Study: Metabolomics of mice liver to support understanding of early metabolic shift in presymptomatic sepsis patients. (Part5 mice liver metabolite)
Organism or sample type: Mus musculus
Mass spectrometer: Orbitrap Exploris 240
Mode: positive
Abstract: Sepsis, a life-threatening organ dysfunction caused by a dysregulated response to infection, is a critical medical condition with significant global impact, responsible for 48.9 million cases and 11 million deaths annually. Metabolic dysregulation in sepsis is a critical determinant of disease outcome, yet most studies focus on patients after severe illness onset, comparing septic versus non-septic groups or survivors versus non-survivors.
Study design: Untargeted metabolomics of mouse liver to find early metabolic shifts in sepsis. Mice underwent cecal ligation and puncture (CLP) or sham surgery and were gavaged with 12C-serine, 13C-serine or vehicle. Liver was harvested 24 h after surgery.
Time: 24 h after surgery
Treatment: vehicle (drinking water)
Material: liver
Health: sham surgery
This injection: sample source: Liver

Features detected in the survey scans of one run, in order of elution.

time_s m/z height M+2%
368 158.118 2.7e5 -
368 393.221 2.0e5 -
368 665.679 1.5e5 -
368 177.112 1.4e5 -
368 676.357 1.1e5 -
368 152.128 8.5e4 -
368 263.142 1.0e6 -
368 459.617 1.0e6 -
368 225.121 7.7e5 -
368 688.923 7.1e5 -
368 203.139 6.8e5 -
368 235.111 5.3e5 -
368 237.106 3.5e5 -
368 313.186 3.4e5 -
368 254.094 2.2e5 -
368 194.067 2.1e5 -
368 396.213 1.6e5 -
368 276.134 1.4e5 -
368 257.093 1.3e5 -
368 241.095 9.3e4 -
369 314.181 4.9e5 -
369 474.292 4.8e5 -
369 297.154 3.6e5 -
369 525.273 2.8e5 -
369 362.218 1.5e5 -
369 508.272 1.2e5 -
370 690.637 7.1e5 -
370 295.165 6.5e5 -
370 690.387 5.2e5 -
370 545.818 3.9e5 -
370 552.711 3.9e5 -
370 227.079 3.9e5 -
370 552.912 2.3e5 -
370 253.152 2.2e5 -
370 552.510 2.1e5 -
370 130.086 2.1e5 -
370 282.170 2.0e5 -
370 553.112 1.8e5 -
370 920.847 1.6e5 -
370 179.128 1.4e5 -
370 677.724 1.3e5 -
370 920.180 1.2e5 -
370 305.022 1.1e5 -
370 302.219 6.0e5 -
370 368.229 3.7e5 -
370 392.904 1.7e5 -
370 712.144 1.6e5 -
370 217.033 1.3e5 -
370 195.051 1.3e5 -
370 445.636 1.3e5 -
370 129.055 1.0e5 -
370 184.144 9.1e4 -
370 668.897 9.1e4 -
371 708.077 8.4e5 -
371 415.748 5.5e5 -
371 531.560 5.1e5 -
371 247.165 4.9e5 -
371 531.309 4.0e5 -
371 324.156 2.2e5 -
371 712.395 2.1e5 -
371 444.515 1.5e5 -
371 269.147 1.4e5 -
371 532.061 1.4e5 -
371 592.350 1.4e5 -
371 444.264 1.3e5 -
371 570.118 1.3e5 -
371 177.076 9.6e4 -
372 382.227 4.0e5 -
372 209.138 3.9e5 -
372 166.086 3.7e5 -
372 516.814 2.0e5 -
372 144.065 1.8e5 -
372 168.099 2.6e5 -
372 473.760 2.4e5 -
372 649.347 2.2e5 -
372 208.133 1.3e5 -
372 646.303 1.2e5 -
372 594.846 1.2e5 -
372 579.799 1.2e5 -
372 282.143 1.1e5 -
372 616.294 9.8e4 -
373 599.390 9.2e5 -
373 300.700 8.7e5 -
373 371.716 3.5e5 -
373 472.240 3.1e5 -
373 243.134 1.5e5 -
373 265.122 1.4e5 -
373 171.114 1.2e5 -
373 109.101 8.3e4 -
373 593.345 7.8e4 -
374 509.794 4.8e5 -
374 549.986 2.6e5 -
374 374.239 2.5e5 -
374 233.149 2.4e5 -
374 616.856 2.2e5 -
374 432.281 1.9e5 -
374 316.176 1.7e5 -
374 408.740 1.6e5 -
374 357.212 1.4e5 -
374 73.065 1.4e5 -
374 607.675 1.4e5 -
374 289.116 1.4e5 -
374 535.064 1.1e5 -
374 305.160 1.0e5 -
374 534.813 7.7e4 -
374 312.153 1.1e5 -
375 658.377 9.0e5 -
375 822.218 8.6e5 -
375 657.775 8.5e5 -
375 822.468 8.2e5 -
375 548.481 5.6e5 -
375 548.648 5.5e5 -
375 658.577 4.9e5 -
375 821.967 4.1e5 -
375 442.791 3.1e5 -
375 548.314 3.0e5 -
375 529.651 2.3e5 -
375 662.572 2.2e5 -
375 668.759 1.9e5 -
375 662.373 1.8e5 -
375 668.960 1.5e5 -
375 380.229 1.5e5 -
375 548.983 1.5e5 -
375 662.773 1.1e5 -
375 662.172 9.4e4 -
376 261.127 1.0e6 -
376 277.118 4.9e5 -
376 295.129 4.7e5 -
376 239.137 3.6e5 -
376 372.187 3.5e5 -
376 416.196 1.8e5 -
376 296.158 1.1e5 -
376 170.118 1.0e5 -
376 274.176 9.9e4 -
376 332.218 9.7e4 -
376 185.128 7.7e4 -
376 516.727 4.8e5 -
376 508.272 1.9e5 -
376 354.706 1.7e5 -
376 187.144 1.6e5 -
377 69.045 6.7e5 -
377 263.139 6.2e5 -
377 281.113 4.7e5 -
377 209.138 3.5e5 -
377 147.076 1.6e5 -
377 69.070 8.9e4 -
378 701.372 8.7e5 -
378 576.160 7.8e5 -
378 701.172 5.9e5 -
378 694.785 5.1e5 -
378 584.645 4.3e5 -
378 584.478 3.5e5 -
378 695.586 3.2e5 -
378 868.730 3.0e5 -
378 868.480 2.8e5 -
378 493.566 2.1e5 -
378 579.489 2.1e5 -
378 329.219 1.9e5 -
378 493.708 1.6e5 -
378 579.322 1.5e5 -
378 699.382 1.4e5 -
378 706.370 1.3e5 -
378 304.187 1.3e5 -
378 701.573 8.0e5 -
378 695.186 6.9e5 -
378 358.207 6.5e5 -
378 694.985 5.9e5 -
378 701.773 5.7e5 -
378 430.266 5.3e5 -
378 695.386 4.3e5 -
378 705.769 3.3e5 -
378 876.464 3.3e5 -
378 701.974 3.0e5 -
378 527.355 3.0e5 -
378 705.969 2.8e5 -
378 371.193 2.6e5 -
378 876.212 2.4e5 -
378 606.323 2.3e5 -
378 705.567 2.1e5 -
378 330.212 2.0e5 -
378 275.160 1.8e5 -
378 76.777 1.7e5 -
378 293.150 1.6e5 -
378 868.229 1.5e5 -
378 95.888 1.3e5 -
378 486.309 1.3e5 -
378 341.181 1.3e5 -
378 699.584 1.3e5 -
378 712.155 1.1e5 -
378 593.632 8.8e4 -
378 493.422 8.0e4 -
379 302.208 6.6e5 -
379 324.190 3.4e5 -
379 227.175 3.3e5 -
379 72.081 3.2e5 -
379 294.861 2.7e5 -
379 534.262 2.4e5 -
379 213.160 2.0e5 -
379 132.102 1.4e5 -
379 409.208 1.4e5 -
